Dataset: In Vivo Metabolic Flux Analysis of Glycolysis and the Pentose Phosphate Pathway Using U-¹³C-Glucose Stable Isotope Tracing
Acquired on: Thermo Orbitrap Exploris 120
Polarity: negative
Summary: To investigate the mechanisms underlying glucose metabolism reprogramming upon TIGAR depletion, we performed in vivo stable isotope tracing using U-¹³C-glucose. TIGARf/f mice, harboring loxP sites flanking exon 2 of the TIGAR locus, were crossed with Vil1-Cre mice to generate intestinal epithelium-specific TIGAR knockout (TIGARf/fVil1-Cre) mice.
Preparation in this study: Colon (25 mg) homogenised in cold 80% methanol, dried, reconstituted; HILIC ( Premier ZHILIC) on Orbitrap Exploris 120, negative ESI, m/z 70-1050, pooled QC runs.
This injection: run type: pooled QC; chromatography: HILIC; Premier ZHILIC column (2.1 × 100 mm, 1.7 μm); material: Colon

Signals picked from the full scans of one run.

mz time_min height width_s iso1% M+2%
525.0182 5.70 5.3e5 2 - -
787.0168 5.70 4.1e5 2 - -
321.0050 5.70 3.4e5 2 - -
731.0972 5.70 3.1e5 2 - -
345.9628 5.70 2.9e5 2 - -
256.2363 5.70 2.7e5 23 - -
111.0088 5.70 1.4e6 4 - -
325.0777 5.70 3.6e5 2 - -
204.9989 5.70 2.7e5 3 - -
103.0037 5.70 7.5e5 2 - -
246.9917 5.70 5.6e5 2 - -
731.1348 5.70 5.5e5 2 34 -
885.9915 5.70 3.1e5 1 - -
197.8950 5.71 1.9e6 1 18 -
593.8756 5.71 7.8e5 1 - -
362.9864 5.71 7.0e5 1 - -
296.0082 5.71 5.4e5 5 - -
378.9603 5.71 3.1e5 1 - -
296.8203 5.71 3.0e5 1 - -
152.9863 5.71 1.3e6 1 - -
534.1230 5.71 5.2e5 2 22 -
460.9632 5.71 4.8e5 1 - -
592.8777 5.71 4.3e5 1 - -
438.9813 5.71 3.6e5 1 - -
179.8844 5.71 3.6e5 2 - -
476.9373 5.71 2.9e5 1 - -
293.1795 5.71 2.8e5 2 - -
462.9271 5.72 1.3e6 2 - -
349.8409 5.72 7.7e5 3 - -
105.0193 5.72 3.1e5 3 - -
487.0999 5.72 1.5e6 2 16 -
216.9284 5.72 7.4e5 3 - -
236.9027 5.72 7.4e5 2 - -
213.9083 5.72 5.9e5 5 - -
547.1211 5.72 5.1e5 3 - -
879.0076 5.72 2.9e5 2 - -
350.8385 5.72 2.6e5 2 - -
292.9234 5.73 2.7e6 3 - -
278.9497 5.73 1.3e6 2 - -
446.8200 5.73 1.0e6 3 - -
390.9002 5.73 9.1e5 3 - -
326.9888 5.73 9.0e5 3 8 -
334.8797 5.73 8.9e5 3 - -
683.0538 5.73 8.6e5 2 - -
198.9179 5.73 5.4e5 3 - -
781.0307 5.73 4.0e5 2 - -
448.8154 5.73 3.9e5 3 - -
448.9113 5.73 3.4e5 2 - -
232.9024 5.73 3.1e5 3 - -
254.9132 5.73 2.6e5 3 - -
512.8228 5.73 1.9e6 3 6 -
447.8178 5.73 1.8e6 2 - -
314.9054 5.73 1.1e6 3 - -
316.8690 5.73 8.3e5 2 - -
348.8430 5.73 6.5e5 3 - -
330.8793 5.73 4.6e5 3 - -
138.9802 5.73 3.4e5 2 - -
586.8541 5.73 2.6e5 2 - -
322.0445 5.74 1.1e6 2 - -
488.8771 5.74 4.3e5 2 - -
80.9633 5.74 3.4e5 3 - -
711.1169 5.74 6.4e5 2 27 -
509.9875 5.74 2.7e5 2 - -
174.9469 5.75 4.7e5 5 - -
370.0544 5.75 2.0e6 2 14 -
523.9991 5.75 1.2e6 2 9 -
275.0216 5.75 4.3e5 2 - -
621.9759 5.75 3.2e5 2 - -
776.8707 5.75 3.0e5 2 - -
678.8932 5.76 8.4e5 3 20 -
545.9811 5.76 6.6e5 3 - -
201.0709 5.76 5.8e5 6 - -
643.9579 5.76 3.8e5 2 - -
677.8955 5.76 3.8e5 2 - -
561.9553 5.76 3.6e5 2 - -
579.9189 5.76 3.6e5 3 - -
72.9931 5.76 1.0e6 5 - -
231.0275 5.76 8.2e5 2 - -
542.9605 5.76 6.5e5 3 33 -
580.9165 5.76 5.7e5 2 27 -
203.0822 5.76 3.1e5 3 - -
560.1402 5.77 1.8e6 2 19 -
535.0844 5.77 9.3e5 9 35 -
541.9630 5.77 5.4e5 2 - -
323.0286 5.77 1.1e6 2 12 -
992.0763 5.77 9.0e5 2 25 -
563.0319 5.77 8.5e5 2 - -
134.0472 5.77 7.5e5 4 - -
806.9970 5.77 3.2e5 1 - -
570.0637 5.77 3.0e5 1 - -
168.9812 5.78 2.2e6 2 6 -
135.0299 5.78 2.0e6 3 - -
202.0788 5.78 2.0e6 8 - -
279.5665 5.78 3.8e5 3 - -
685.0066 5.78 3.6e5 2 - -
203.0866 5.78 1.0e6 6 - -
204.9990 5.78 5.4e5 2 - -
587.0294 5.78 2.9e5 1 - -
150.9707 5.78 2.8e5 2 - -
141.2631 5.78 2.6e5 2 - -
535.0373 5.79 1.6e6 2 22 -
637.0577 5.79 9.7e5 2 16 -
583.1990 5.79 5.8e5 3 38 -
312.0031 5.79 4.0e5 5 - -
85.0043 5.79 2.6e5 1 - -
308.0055 5.80 1.1e6 3 - -
192.0179 5.80 8.6e5 1 - -
120.9809 5.80 4.6e5 2 - -
617.0184 5.80 3.1e5 2 - -
828.0543 5.80 3.0e5 2 - -
421.0643 5.80 2.7e6 2 10 -
289.9949 5.80 9.3e5 2 - -
452.0477 5.80 7.2e5 2 17 -
632.1000 5.80 7.1e5 2 17 -
399.0463 5.80 6.7e5 2 12 -
730.0771 5.80 5.7e5 2 20 -
483.0310 5.80 3.6e5 2 - -
340.9370 5.80 3.1e5 2 - -
501.0306 5.80 2.7e5 2 - -
134.0176 5.80 2.5e6 5 - -
519.0412 5.80 1.5e6 2 - -
405.9823 5.80 4.5e5 3 - -
338.9887 5.81 1.4e6 3 - -
501.0416 5.81 6.5e5 2 13 -
298.0238 5.81 8.9e5 4 12 8
409.0431 5.81 6.0e5 2 14 -
470.0582 5.81 4.3e5 2 13 -
208.0285 5.81 4.1e5 2 - -
254.0340 5.81 3.8e5 2 - -
149.9867 5.81 3.1e5 2 - -
194.9465 5.82 2.5e6 3 - -
197.8950 5.82 1.6e6 2 - -
226.0391 5.82 5.9e5 2 - -
280.0132 5.82 4.7e5 2 - -
292.9235 5.82 4.5e5 2 - -
198.8932 5.82 4.2e5 2 - -
391.0326 5.82 3.5e5 2 - -
447.8178 5.82 3.4e5 1 - -
166.0180 5.82 3.3e5 2 - -
191.9838 5.82 3.3e5 6 - -
179.8845 5.82 3.1e5 2 - -
296.8201 5.82 2.9e5 2 - -
519.0522 5.82 1.5e6 2 20 4
356.9993 5.82 1.1e6 2 8 -
116.9285 5.82 4.6e5 4 - -
168.9908 5.82 4.0e5 2 - -
268.9160 5.82 2.8e5 2 - -
112.0517 5.83 8.2e5 5 - -
563.5438 5.83 2.8e5 9 75 -
392.8831 5.83 4.4e5 1 - -
135.0299 5.84 2.3e6 3 - -
116.9830 5.84 4.3e5 2 - -
173.0091 5.84 2.9e5 2 - -
89.0244 5.84 1.5e6 3 - -
237.9887 5.84 1.3e6 1 - -
72.9931 5.84 6.4e5 6 - -
259.9707 5.84 3.8e5 5 - -
322.0446 5.84 1.9e6 2 10 2
618.0037 5.84 2.8e5 3 - -
391.0552 5.84 2.8e5 2 10 -
219.9781 5.85 1.2e6 2 - -
303.0129 5.85 5.0e5 3 - -
802.0653 5.85 4.5e5 2 13 -
759.0229 5.85 4.0e5 2 15 -
256.9505 5.85 3.6e5 4 - -
563.0443 5.85 3.0e5 7 - -
900.0420 5.85 2.9e5 2 - -
217.9891 5.85 2.6e5 2 - -
281.0309 5.85 1.3e6 2 7 -
478.9673 5.85 4.3e5 2 - -
661.0461 5.85 3.9e5 2 - -
154.9656 5.85 3.7e5 3 - -
379.0078 5.85 3.0e5 2 - -
520.0270 5.85 2.9e5 2 - -
943.0843 5.85 2.6e5 2 - -
435.9252 5.86 4.9e5 4 - -
87.0087 5.86 6.7e5 13 - -
116.9286 5.87 6.0e5 3 - -
586.0594 5.88 1.6e6 4 21 7
444.0913 5.88 3.6e5 2 16 -
170.9391 5.88 2.9e5 4 - -
173.0092 5.88 4.4e5 3 - -
75.0088 5.88 4.0e5 5 - -
129.0194 5.88 3.9e5 9 - -
194.9058 5.88 3.2e5 1 - -
261.0381 5.89 9.6e5 2 8 -
621.0376 5.89 6.0e5 2 27 -
124.0074 5.90 5.9e5 1 - -
75.0088 5.90 5.2e5 1 - -
197.8950 5.90 4.6e5 2 - -
358.9477 5.90 1.3e6 2 11 4
94.9808 5.90 5.1e5 2 - -
519.0522 5.90 3.7e5 2 19 -
368.9992 5.90 2.6e5 11 - -
138.9707 5.91 1.2e6 2 - -
549.0628 5.91 4.7e5 2 20 -
199.0013 5.91 4.4e5 2 - -
141.0169 5.91 4.3e5 11 - -
356.9993 5.91 4.2e5 3 - -
88.0404 5.91 3.1e5 5 - -
387.0099 5.91 2.7e5 2 - -
388.9583 5.92 2.1e6 2 12 4
124.0074 5.92 1.7e6 2 - -
579.0733 5.92 3.2e5 2 21 -
116.9286 5.92 1.1e6 4 - -
306.9399 5.92 4.2e5 4 - -
282.0290 5.93 4.5e5 2 14 -
216.8538 5.93 3.5e5 5 - -
319.0436 5.93 1.3e6 3 14 5
71.0139 5.93 9.1e5 1 - -
75.0088 5.93 8.4e5 3 - -
302.0647 5.93 4.1e5 2 - -
197.8950 5.93 6.3e5 3 17 -
418.9687 5.93 5.2e5 3 17 -
191.9838 5.93 4.0e5 15 - -
178.8843 5.94 1.1e6 3 - -
522.9538 5.94 4.3e5 3 - -
265.1479 5.94 4.2e5 5 - -
459.9122 5.94 4.0e5 3 - -
435.1191 5.94 4.0e5 3 18 -
194.9004 5.94 3.4e5 4 - -
502.9202 5.94 1.8e6 2 18 3
806.9971 5.94 7.8e5 2 22 10
96.9601 5.94 4.8e5 5 - -
424.9768 5.94 4.7e5 3 - -
274.8722 5.94 4.2e5 5 - -
458.9145 5.94 4.0e5 3 - -
133.0161 5.94 3.3e5 1 - -
207.0146 5.94 3.1e5 3 - -
323.0286 5.94 3.0e5 4 - -
766.0529 5.95 1.3e6 2 23 8
457.1006 5.95 1.1e6 2 19 5
173.0091 5.95 7.8e5 4 - -
557.8892 5.95 3.4e5 3 21 -
440.9509 5.95 3.1e5 3 - -
480.9723 5.95 2.8e5 3 11 -
456.1044 5.95 2.7e5 2 - -
178.8843 5.95 9.1e5 2 - -
519.9333 5.95 3.1e5 3 - -
158.9391 5.95 2.7e5 7 - -
147.0299 5.95 2.7e5 3 - -
168.9909 5.96 1.8e6 2 4 -
268.9160 5.96 1.6e6 2 - -
725.1088 5.96 8.4e5 2 32 -
112.0516 5.96 7.0e5 2 - -
165.0405 5.96 4.9e5 15 - -
461.9760 5.96 4.3e5 3 18 -
384.0327 5.96 3.0e5 3 - -
194.9058 5.96 1.1e6 5 - -
482.0095 5.96 3.0e5 3 - -
363.0477 5.96 2.7e5 3 - -
189.0517 5.97 5.8e5 2 - -
130.0227 5.97 3.9e5 1 - -
565.0478 5.97 4.7e5 2 - -
176.9359 5.97 3.2e5 1 - -
213.9083 5.98 3.4e5 4 - -
71.0139 5.99 7.1e5 2 - -
176.9359 5.99 4.4e5 3 - -
387.1174 6.00 8.5e5 4 12 -
132.0303 6.00 6.2e5 1 8 -
88.0404 6.00 3.3e5 10 - -
236.9713 6.00 9.4e5 20 - -
140.0118 6.00 4.7e5 2 - -
71.0138 6.01 1.6e6 2 - -
96.9696 6.02 2.6e6 2 - -
141.0169 6.02 4.8e5 3 9 -
195.0510 6.02 3.3e5 4 - -
280.0357 6.03 6.5e5 5 8 -
646.1680 6.03 6.0e5 4 20 5
72.9931 6.03 4.5e5 4 - -
829.2340 6.03 3.9e5 3 22 10
71.0139 6.03 1.9e6 2 - -
112.0517 6.03 6.3e5 8 - -
608.2121 6.03 9.3e5 4 17 4
791.2781 6.03 4.6e5 4 26 -
135.0185 6.03 3.2e5 5 7 -
536.0688 6.04 4.0e5 2 22 -
178.0721 6.04 2.6e5 5 11 -
96.9696 6.05 2.4e6 1 - -
116.0070 6.05 5.3e5 5 - -
165.0405 6.05 4.7e5 3 - -
234.9758 6.06 2.2e6 15 - -
134.0176 6.06 1.6e6 5 - -
141.0169 6.06 4.4e5 4 - -
147.0299 6.06 4.4e5 3 8 -
96.9696 6.06 2.3e6 2 - -
96.9601 6.06 2.1e6 1 - -
480.1559 6.07 3.1e5 3 20 -
87.0087 6.07 5.4e5 3 5 -
280.0262 6.08 3.6e5 3 - -
358.9477 6.08 3.5e5 1 - -
97.9594 6.08 2.7e5 1 - -
176.9169 6.09 3.7e5 2 - -
199.0013 6.09 2.8e5 4 - -
259.8394 6.09 1.6e6 2 - -
377.9935 6.09 1.4e6 2 4 12
179.8826 6.09 7.2e5 2 - -
97.9595 6.09 5.8e5 1 - -
216.9094 6.09 4.1e5 2 - -
540.0556 6.10 5.8e5 2 18 -
196.8853 6.10 1.2e6 2 - -
174.9374 6.11 1.1e6 4 - -
71.0138 6.11 5.7e5 1 - -
216.8538 6.11 5.2e5 4 - -
173.0091 6.11 4.1e5 1 - -
332.0307 6.11 3.7e5 2 22 -
165.0404 6.11 3.3e5 1 - -
519.0523 6.11 2.7e5 3 - -
141.0169 6.12 3.5e5 7 - -
134.8947 6.12 3.2e5 5 - -
146.0458 6.12 3.1e5 1 - -
194.9058 6.12 1.4e6 1 - -
358.9477 6.12 1.3e6 2 10 -
771.1409 6.12 2.9e5 2 28 -
196.8948 6.12 1.8e6 1 - -
165.0404 6.12 1.1e6 1 - -
329.0280 6.12 7.4e5 2 12 -
744.9743 6.12 3.6e5 1 - -
196.8949 6.13 1.8e6 5 - -
243.0180 6.13 1.3e6 2 8 -
745.9722 6.13 8.1e5 2 23 -
284.9109 6.13 3.7e5 2 - -
217.0030 6.13 1.9e6 1 - -
689.0544 6.13 1.1e6 4 17 -
563.4059 6.13 4.0e5 6 - -
621.9293 6.14 7.6e5 6 - -
527.9702 6.14 7.3e5 6 - -
815.9049 6.14 6.2e5 2 - -
422.0877 6.14 5.6e5 1 - -
102.0561 6.14 2.6e5 2 - -
322.9939 6.14 1.8e6 2 6 -
165.0405 6.14 1.6e6 4 12 -
146.0459 6.14 1.5e6 2 10 -
71.0138 6.14 1.3e6 2 - -
816.4044 6.14 1.1e6 4 63 -
622.9271 6.14 9.8e5 4 37 -
262.9630 6.14 6.8e5 2 - -
128.0354 6.14 5.2e5 2 - -
231.1350 6.14 5.1e5 3 - -
244.9524 6.14 4.8e5 2 - -
373.1000 6.14 4.4e5 1 - -
523.9907 6.14 4.1e5 2 - -
553.4216 6.14 4.0e5 4 38 -
226.9419 6.14 3.3e5 2 - -
360.1048 6.14 3.0e5 2 - -
442.0173 6.14 2.7e5 2 - -
482.9396 6.15 2.3e6 4 - -
533.9481 6.15 1.5e6 4 - -
166.9751 6.15 1.3e6 2 - -
481.9420 6.15 9.9e5 4 - -
603.9563 6.15 9.4e5 4 - -
191.9838 6.15 7.0e5 7 - -
129.0193 6.15 6.9e5 3 - -
711.0227 6.15 5.4e5 5 - -
500.9501 6.15 4.9e5 3 - -
195.0510 6.15 4.7e5 3 - -
209.0303 6.15 3.8e5 5 - -
267.9620 6.15 3.3e5 4 - -
218.0064 6.15 2.7e5 4 - -
101.0244 6.15 2.7e5 2 - -
264.9520 6.15 2.7e5 3 - -
325.1843 6.15 2.6e5 4 - -
427.8515 6.15 1.6e6 3 - -
280.4504 6.15 1.5e6 5 - -
264.4740 6.15 1.4e6 3 - -
524.9616 6.15 1.2e6 2 33 -
1012.9835 6.15 1.0e6 3 27 -
201.0710 6.15 9.1e5 3 19 23
338.9887 6.15 8.0e5 6 - -
126.4981 6.15 7.0e5 3 - -
147.0299 6.15 6.8e5 4 - -
179.0561 6.15 6.6e5 4 - -
605.9137 6.15 6.0e5 2 - -
158.9256 6.15 5.7e5 3 - -
408.0115 6.15 5.4e5 3 - -
583.9655 6.15 5.4e5 2 - -
135.0299 6.15 4.6e5 5 - -
339.1999 6.15 3.8e5 3 - -
298.0239 6.15 3.4e5 6 - -
817.4056 6.15 3.1e5 4 - -
609.1285 6.15 2.6e5 3 - -
545.4317 6.16 2.1e6 4 56 -
203.0866 6.16 1.5e6 2 - -
306.0766 6.16 1.0e6 3 - -
547.9447 6.16 8.3e5 2 - -
798.4312 6.16 7.0e5 4 - -
789.4450 6.16 6.1e5 3 - -
806.9189 6.16 5.5e5 2 - -
281.4477 6.16 5.0e5 4 35 -
466.0020 6.16 4.3e5 4 27 -
243.0275 6.16 3.9e5 2 - -
511.0053 6.16 3.8e5 2 - -
405.2680 6.16 3.4e5 2 - -
827.8898 6.16 3.3e5 5 74 -
174.9469 6.16 3.1e5 2 - -
291.0834 6.16 2.9e5 3 - -
441.2032 6.16 2.8e5 4 - -
410.9139 6.16 2.1e6 3 12 13
71.0138 6.16 1.3e6 2 - -
544.9329 6.16 7.1e5 5 - -
